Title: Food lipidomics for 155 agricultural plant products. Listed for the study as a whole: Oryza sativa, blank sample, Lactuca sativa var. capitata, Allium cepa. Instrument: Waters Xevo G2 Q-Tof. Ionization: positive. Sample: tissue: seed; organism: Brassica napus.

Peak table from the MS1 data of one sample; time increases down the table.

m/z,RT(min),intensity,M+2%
258.1150,12.94,3.4e2,-
156.1172,12.95,5.8e2,-
541.8681,12.96,1.9e3,-
498.8371,12.96,5.7e2,-
234.0492,12.96,5.1e2,-
484.8277,12.96,4.0e2,-
513.8432,12.96,1.1e3,-
569.9099,12.96,8.0e2,-
539.8803,12.96,5.8e2,-
523.8543,12.96,3.5e2,-
495.8227,12.96,6.8e2,-
569.8910,12.96,5.5e2,-
105.9569,12.96,4.4e2,-
125.9876,12.97,6.2e2,-
151.0930,12.97,8.3e2,-
103.1134,12.97,4.5e2,-
171.1516,12.98,1.7e3,-
121.1225,12.98,6.6e2,-
309.2238,12.98,3.9e2,-
119.0918,12.98,3.5e2,-
105.9537,12.98,6.0e2,-
167.0097,12.99,5.3e2,-
200.0598,12.99,6.8e2,-
252.1842,12.99,3.6e2,-
164.0099,13.00,4.4e2,-
205.0744,13.00,4.0e2,-
164.9581,13.00,4.0e2,-
111.0961,13.00,3.7e2,-
171.1319,13.01,7.3e2,-
391.2854,13.02,1.2e3,-
207.1540,13.02,6.6e2,-
117.0919,13.02,5.0e2,-
163.1361,13.02,3.6e2,-
251.1845,13.02,1.3e3,-
125.9865,13.02,4.2e2,-
193.1423,13.02,5.2e2,-
198.1614,13.02,4.4e2,-
151.0969,13.03,5.1e2,-
139.0413,13.03,3.2e2,-
129.0994,13.04,5.7e2,-
171.1367,13.04,4.7e2,-
167.0161,13.04,3.6e2,-
149.0255,13.06,4.7e2,-
117.0853,13.06,7.6e2,-
171.1497,13.08,1.5e3,-
140.0072,13.08,5.1e2,-
163.1321,13.08,4.1e2,-
140.0023,13.09,7.8e2,-
111.0928,13.09,3.9e2,-
167.0138,13.10,5.5e2,-
186.0432,13.11,8.7e2,-
144.9536,13.13,4.2e2,-
125.9876,13.15,3.5e2,-
195.1219,13.16,5.3e2,-
193.1428,13.17,6.3e2,-
167.0094,13.17,3.5e2,-
187.1241,13.17,3.4e2,-
245.0023,13.21,6.0e2,-
103.9397,13.21,5.1e2,-
194.1204,13.21,3.9e2,-
129.1002,13.22,8.6e2,-
207.1580,13.22,5.8e2,-
251.1814,13.24,8.3e2,-
104.9594,13.24,3.4e2,-
193.1475,13.26,5.9e2,-
251.1884,13.28,5.1e2,-
151.0950,13.28,3.9e2,-
167.0109,13.28,3.3e2,-
114.0894,13.29,4.6e2,-
147.9810,13.30,1.3e3,-
166.0110,13.30,6.9e2,-
190.9566,13.31,1.6e3,-
117.0885,13.32,4.7e2,-
145.0101,13.32,3.4e2,-
156.1142,13.34,4.3e2,-
228.1964,13.35,8.0e2,-
114.0936,13.35,4.1e2,-
166.0159,13.37,3.6e2,-
164.0088,13.38,7.5e2,-
207.1591,13.40,3.9e2,-
144.9494,13.40,3.4e2,-
144.9558,13.41,1.0e3,-
207.1514,13.41,5.5e2,-
164.0125,13.43,1.0e3,-
391.2830,13.43,7.8e2,-
166.0117,13.44,6.5e2,-
163.1314,13.44,4.0e2,-
193.1405,13.44,4.0e2,-
258.1145,13.44,3.5e2,-
119.0903,13.45,4.6e2,-
151.0973,13.45,4.5e2,-
147.9840,13.47,1.4e3,-
164.0187,13.47,6.3e2,-
166.0083,13.47,6.3e2,-
117.0950,13.49,4.8e2,-
139.0500,13.49,4.4e2,-
114.0954,13.49,4.1e2,-
189.9644,13.50,4.2e2,-
164.0065,13.51,7.7e2,-
147.9767,13.55,5.4e2,-
226.1820,13.57,3.5e2,-
147.9871,13.58,4.6e2,-
190.9575,13.60,1.7e3,-
251.1795,13.60,6.6e2,-
194.1196,13.60,6.4e2,-
156.1121,13.60,9.1e2,-
164.0157,13.60,4.6e2,-
164.9596,13.60,3.2e2,-
164.0119,13.61,9.8e2,-
163.1326,13.64,4.6e2,-
193.1440,13.65,5.2e2,-
139.0419,13.66,5.5e2,-
207.1590,13.66,3.4e2,-
195.1248,13.66,3.3e2,-
190.9614,13.67,1.3e3,-
147.9834,13.67,1.3e3,-
156.1136,13.67,6.0e2,-
166.0118,13.67,4.0e2,-
205.0698,13.67,3.7e2,-
198.1670,13.68,3.6e2,-
251.1872,13.72,6.0e2,-
187.1288,13.73,3.8e2,-
151.0946,13.74,3.8e2,-
217.1088,13.74,3.3e2,-
117.0918,13.75,3.7e2,-
166.0155,13.76,3.2e2,-
164.0104,13.79,4.9e2,-
195.1281,13.79,3.6e2,-
190.9576,13.80,1.6e3,-
166.9635,13.80,3.2e2,-
107.0721,13.82,4.7e2,-
228.1953,13.83,1.1e3,-
237.1737,13.83,3.3e2,-
121.1207,13.84,4.4e2,-
129.1034,13.85,9.5e2,-
245.0101,13.86,3.2e2,-
147.9827,13.90,1.1e3,-
149.0236,13.90,5.0e2,-
187.1292,13.90,3.9e2,-
251.1776,13.91,5.9e2,-
194.1162,13.91,4.7e2,-
151.0969,13.91,4.4e2,-
215.0182,13.91,4.2e2,-
145.9764,13.92,5.0e2,-
205.0668,13.93,3.3e2,-
163.1298,13.95,5.8e2,-
119.0930,13.96,3.6e2,-
391.2829,13.97,4.1e2,-
149.0241,13.97,3.6e2,-
156.1122,13.97,3.4e2,-
193.1439,14.00,5.7e2,-
145.0073,14.01,4.0e2,-
251.1890,14.03,8.1e2,-
119.0900,14.04,4.8e2,-
215.0234,14.05,3.4e2,-
139.0422,14.05,3.8e2,-
123.9327,14.07,3.8e2,-
194.1140,14.07,3.4e2,-
155.9736,14.08,3.3e2,-
149.9335,14.09,1.4e3,-
392.2832,14.10,4.9e2,-
147.9887,14.12,3.8e2,-
111.0919,14.13,3.8e2,-
123.9355,14.14,3.9e2,-
215.0278,14.16,4.1e2,-
144.9581,14.16,3.8e2,-
172.1473,14.16,3.3e2,-
164.9636,14.18,3.9e2,-
171.1340,14.19,6.0e2,-
193.1469,14.19,4.8e2,-
114.0912,14.20,3.6e2,-
139.0550,14.20,3.2e2,-
139.0468,14.21,7.0e2,-
151.0958,14.24,8.8e2,-
318.1394,14.25,6.0e2,-
157.1334,14.26,7.5e2,-
309.2205,14.26,5.3e2,-
155.9755,14.27,3.9e2,-
171.1486,14.28,1.6e3,-
228.1945,14.30,9.3e2,-
166.9604,14.30,3.3e2,-
251.1839,14.31,6.7e2,-
391.2907,14.32,6.3e2,-
156.1136,14.34,3.3e2,-
193.1420,14.36,6.2e2,-
190.9549,14.38,1.7e3,-
139.0367,14.38,4.6e2,-
149.0187,14.41,3.7e2,-
228.1982,14.42,7.5e2,-
155.9759,14.43,9.6e2,-
251.1810,14.43,5.5e2,-
391.2807,14.44,1.0e3,-
